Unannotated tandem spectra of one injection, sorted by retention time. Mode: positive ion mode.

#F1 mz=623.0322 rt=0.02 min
strong (>30%): 477.9904 540.0052 558.0177 623.0324
medium (5-30%): 289.9425 331.9544 333.9493 351.9609 393.9690 395.9673 413.9752 415.9720 455.9893 457.9806 475.9920 541.0070
weak (<5%): 269.9384 287.9434 329.9549 352.9429 353.9514 373.9654 391.9727 414.9588 416.9546 476.9947 478.9850 559.0145 602.0276

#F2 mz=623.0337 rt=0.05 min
strong (>30%): 477.9895 540.0039 558.0142 623.0288
medium (5-30%): 289.9430 290.9242 331.9548 333.9492 351.9557 353.9532 393.9703 413.9750 415.9726 455.9851 457.9793 475.9933 478.9842 541.0044
weak (<5%): 204.9744 245.9371 269.9349 287.9488 291.9382 309.9493 329.9523 373.9669 391.9760 395.9693 411.9800

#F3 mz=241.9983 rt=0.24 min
strong (>30%): 162.9956 190.9859 191.9877 218.9809 219.9826 220.9843
medium (5-30%): 95.0621 96.0595 109.0726 124.0901 126.1055 126.9729 135.0026 138.9624 140.9668 145.0060 150.0993 152.9730 153.0061 153.0708 154.0078 155.0024 163.9954 164.9912 165.9904 168.1133 170.0880 180.0733 182.9640 184.9642 191.0871 192.9852 194.0867 200.9710 212.0949 238.0341

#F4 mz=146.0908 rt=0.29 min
strong (>30%): 144.1014
medium (5-30%): 102.0492 121.0320 144.0743 146.0883
weak (<5%): 103.0002 112.0812 137.0415 139.9979

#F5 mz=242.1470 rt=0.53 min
strong (>30%): 112.0490 120.0787 127.0467
medium (5-30%): 95.0602 97.0621 100.0809 103.0521 109.0753 110.0205 114.0636 119.0203 141.1044 151.0898 153.0634 156.1020 160.0406 164.1181 164.9968 166.0722 169.0406 170.0922 172.0079 181.0976 184.0111 186.0044 191.0895 192.1147 193.0614 197.1664 198.1640 210.0879 210.1253 211.1309 213.0506 214.0502 240.0409

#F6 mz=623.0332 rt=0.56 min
strong (>30%): 477.9896 540.0061 558.0167 623.0336
medium (5-30%): 125.9900 204.9702 289.9463 290.9279 291.9366 329.9594 331.9541 351.9604 353.9482 373.9603 393.9690 395.9668 413.9770 415.9743 455.9861 457.9839 475.9935 541.0084
weak (<5%): 248.9807 287.9505 292.9248 309.9511 333.9515 371.9673 411.9830 416.9631 478.9764 539.8718 559.0167

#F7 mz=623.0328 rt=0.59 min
strong (>30%): 477.9890 540.0084 558.0165 623.0340
medium (5-30%): 274.9322 287.9435 289.9414 329.9577 331.9532 351.9643 353.9588 393.9708 413.9752 415.9691 455.9875 457.9823 475.9964 478.9843 541.0081
weak (<5%): 125.9908 204.9718 226.9721 245.9402 269.9407 290.9312 291.9396 311.9436 333.9531 349.9636 352.9446 354.9425 371.9747 373.9656 391.9799 411.9853 414.9624

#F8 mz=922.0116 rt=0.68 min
strong (>30%): 922.0231
medium (5-30%): 104.1007 112.8999 114.8907 152.0599 280.1017 296.0690 508.5190 555.1934 671.5173 677.9772 725.9357 778.2118 789.8209 807.9545

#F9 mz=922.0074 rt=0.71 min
strong (>30%): 922.0162
medium (5-30%): 152.0551 154.0861 224.0833 267.0481 378.0387 443.1291 622.0353 680.8909 683.0936
weak (<5%): 253.9455

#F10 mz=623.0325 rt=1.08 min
strong (>30%): 477.9917 540.0054 558.0181 623.0291
medium (5-30%): 287.9466 289.9401 331.9523 333.9492 351.9616 353.9575 393.9704 413.9756 415.9737 455.9828 457.9850 475.9948 478.9860 541.0101
weak (<5%): 125.9905 204.9765 245.9365 267.9395 269.9329 290.9264 291.9353 309.9508 311.9476 329.9583 349.9654 352.9449 373.9602 395.9622 414.9658 416.9583 559.0170 602.0226

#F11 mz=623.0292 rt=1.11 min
strong (>30%): 477.9895 540.0074 558.0165 623.0314
medium (5-30%): 289.9395 331.9519 351.9577 353.9556 393.9686 413.9747 415.9729 455.9879 457.9842 475.9940 478.9872 541.0084
weak (<5%): 125.9903 269.9332 287.9438 288.9277 290.9225 291.9348 333.9475 349.9589 354.9430 373.9652 391.9727 395.9662 416.9615 559.0170

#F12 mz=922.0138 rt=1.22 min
strong (>30%): 922.0198
weak (<5%): 257.0587 342.0882 435.0584 700.0911

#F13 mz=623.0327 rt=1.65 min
strong (>30%): 477.9899 540.0062 558.0176 623.0334
medium (5-30%): 287.9485 289.9401 331.9536 351.9573 393.9702 413.9764 415.9730 455.9866 457.9842 475.9920 478.9874 541.0053 559.0179
weak (<5%): 125.9895 269.9359 274.9311 290.9251 291.9418 311.9456 329.9552 333.9480 353.9574 373.9655 395.9669 416.9579

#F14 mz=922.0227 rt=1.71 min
strong (>30%): 922.0123
medium (5-30%): 161.0128 398.0702 480.4532 568.7043 677.9588 790.0001

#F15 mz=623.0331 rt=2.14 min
strong (>30%): 477.9883 540.0073 558.0193 623.0303
medium (5-30%): 287.9471 289.9416 331.9521 351.9594 353.9510 393.9693 413.9760 415.9753 455.9858 457.9863 475.9938 478.9860 541.0104
weak (<5%): 125.9907 245.9339 269.9409 274.9354 290.9255 291.9394 309.9519 311.9465 329.9580 333.9493 352.9406 371.9670 373.9657 391.9763 395.9662 456.9894 559.0176

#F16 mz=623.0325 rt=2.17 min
strong (>30%): 477.9883 540.0059 558.0181 623.0324
medium (5-30%): 274.9330 287.9444 289.9445 331.9545 351.9547 352.9458 353.9514 373.9601 393.9707 395.9625 413.9771 415.9699 455.9831 457.9856 475.9926 478.9795 541.0085
weak (<5%): 125.9881 245.9343 247.9357 248.9819 267.9423 269.9370 290.9293 309.9460 311.9455 329.9593 333.9492 416.9572 559.0269

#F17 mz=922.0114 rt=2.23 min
strong (>30%): 922.0181
medium (5-30%): 235.0137 261.0840 300.0854 385.9961 399.1140 462.2037 464.2370 483.2085 565.9590 579.0410 670.1430

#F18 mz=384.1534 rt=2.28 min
strong (>30%): 192.0876
medium (5-30%): 193.0906 220.0783 252.1080
weak (<5%): 193.0637 209.1270 246.0697 252.0491 253.1184 254.1185 327.0779

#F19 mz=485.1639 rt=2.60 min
strong (>30%): 300.1245 328.1208
medium (5-30%): 147.1114 148.0478 165.0590 176.1137 178.0746 180.0544 187.1086 195.0848 195.1113 200.1389 204.0724 204.1331 213.0974 214.1161 218.1509 219.1044 243.1382 255.0744 257.1111 258.1173 260.0462 274.0694 274.1103 284.1286 286.1091 288.1028 302.1102 310.1073 329.1019 329.1310 330.1234 365.1231 453.1175 454.0945

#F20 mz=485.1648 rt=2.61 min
strong (>30%): 300.1220 328.1191 453.1312
medium (5-30%): 114.0642 139.0827 152.0272 158.0583 175.1143 177.0918 187.1045 192.0870 200.0972 201.1087 202.1275 204.1367 211.0992 218.0481 218.1482 225.0983 225.1167 238.0876 246.1397 256.0958 258.0628 264.1671 269.1332 274.1050 275.0616 281.0904 286.0742 286.1110 297.1405 301.0675 329.1287 330.1185 357.1770

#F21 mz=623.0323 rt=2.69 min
strong (>30%): 477.9885 540.0040 558.0185 623.0327
medium (5-30%): 287.9498 289.9421 311.9510 331.9526 351.9566 353.9557 393.9697 413.9777 415.9718 455.9883 457.9870 475.9931 541.0101
weak (<5%): 204.9729 245.9398 247.9296 269.9386 290.9299 292.9249 309.9564 329.9627 333.9450 349.9637 352.9489 373.9603 391.9737 395.9543 413.9139 416.9517 478.9822 559.0207 602.0262

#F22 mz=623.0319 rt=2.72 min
strong (>30%): 477.9885 540.0069 558.0153 623.0323
medium (5-30%): 269.9333 287.9468 289.9429 331.9503 349.9627 351.9588 373.9654 393.9714 413.9774 415.9721 455.9889 457.9828 475.9936 539.9123 541.0093
weak (<5%): 125.9906 204.9741 245.9391 247.9256 274.9366 290.9269 291.9320 292.9248 333.9445 352.9370 353.9550 395.9677 478.9897 559.0175

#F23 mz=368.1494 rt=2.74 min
strong (>30%): 192.0883
medium (5-30%): 112.0703 136.0678 142.0865 152.0703 166.0833 180.0860 192.0427 193.0890 203.0577 211.1049 218.0851 220.0549 250.0926 252.1058 264.1305 269.0670 350.1606
weak (<5%): 98.0579 129.0653 130.0638 175.0925 178.0884 195.1114 206.0483 208.0884 212.1145 239.0450 245.0927 255.1008 275.0722 288.0894 323.1431 324.1277 332.0903 335.1661

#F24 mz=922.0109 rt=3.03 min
strong (>30%): 922.0173
medium (5-30%): 259.1363 274.0916 432.1211 579.3806 622.0344 631.2384 676.2515 744.4342 789.9920
weak (<5%): 97.0292 183.1441 325.1330 329.1890 366.0832 405.1115 454.2250 540.2772 556.6591 647.3179 653.9965 811.0923

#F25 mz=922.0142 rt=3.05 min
strong (>30%): 922.0048
medium (5-30%): 152.0502 162.0703 182.1231 198.0694 199.0731 284.1013 332.0997 355.1413 376.1922 381.1818 439.1433 446.0941 449.1453 478.1565 522.0551 525.2436 560.1925 579.0027 588.2222 593.0911 665.1984 678.0159 760.2894 779.1431 789.9599 903.3087
weak (<5%): 136.0744 182.0894 318.1139 335.1075 618.0840

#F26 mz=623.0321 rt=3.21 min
strong (>30%): 477.9898 540.0075 558.0176 623.0321
medium (5-30%): 125.9898 289.9454 291.9401 311.9470 331.9490 351.9575 373.9673 393.9672 413.9762 415.9701 416.9574 455.9847 457.9826 475.9936 541.0103
weak (<5%): 168.0002 245.9364 247.9337 269.9374 287.9479 290.9280 309.9511 329.9538 333.9456 352.9466 353.9561 394.9701 395.9633 414.9742 478.9876 559.0217

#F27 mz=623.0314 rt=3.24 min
strong (>30%): 477.9879 540.0054 558.0175 623.0327
medium (5-30%): 289.9385 331.9535 351.9522 353.9550 373.9637 393.9713 413.9775 415.9736 455.9897 457.9838 475.9924 541.0079 559.0151
weak (<5%): 204.9740 245.9367 247.9327 269.9382 287.9467 290.9315 291.9420 292.9255 309.9535 311.9475 329.9614 333.9474 352.9412 371.9682 391.9626 395.9658 476.9928 478.9836 494.0036

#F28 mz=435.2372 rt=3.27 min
strong (>30%): 203.1016 231.1005 244.1640
medium (5-30%): 129.1010 140.0683 142.0854 147.1159 152.0585 159.0700 168.0609 169.0639 183.1490 185.0914 187.1047 189.0923 200.0746 207.1010 209.0928 211.1448 215.1340 216.1376 217.0865 220.1341 226.1483 253.1320 257.1764 325.1688 325.1934 326.1922 341.1842 351.2041 358.1960 369.1750 396.2218 400.1601 433.2115

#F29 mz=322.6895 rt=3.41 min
strong (>30%): 158.0906 175.1188 201.1239 215.1143 229.1161 286.1518
medium (5-30%): 112.0849 114.0674 115.0881 116.0667 120.0800 129.1015 130.0866 133.0321 140.0824 143.0779 147.1118 150.0568 157.1291 169.1075 172.1055 173.0887 179.0955 183.1093 192.1120 195.0974 197.0993 202.1240 219.0455 230.1237 232.1392 236.1342 242.1178 303.1769 307.1629 321.1424

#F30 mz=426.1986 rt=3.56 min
strong (>30%): 234.1361 294.1565
medium (5-30%): 112.0753 114.0643 119.0868 129.1004 136.0698 149.0625 152.0537 159.0861 164.0633 167.0787 173.1225 175.1122 177.0885 183.1480 184.0720 187.0525 198.0936 206.0791 211.1420 213.1255 217.0873 222.1279 229.1514 235.0800 235.1061 235.1372 242.1218 248.1559 249.1604 253.1261 255.1141 295.1538 391.1324 424.2298

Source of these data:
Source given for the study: animalia
Instrument: maXis
Preparation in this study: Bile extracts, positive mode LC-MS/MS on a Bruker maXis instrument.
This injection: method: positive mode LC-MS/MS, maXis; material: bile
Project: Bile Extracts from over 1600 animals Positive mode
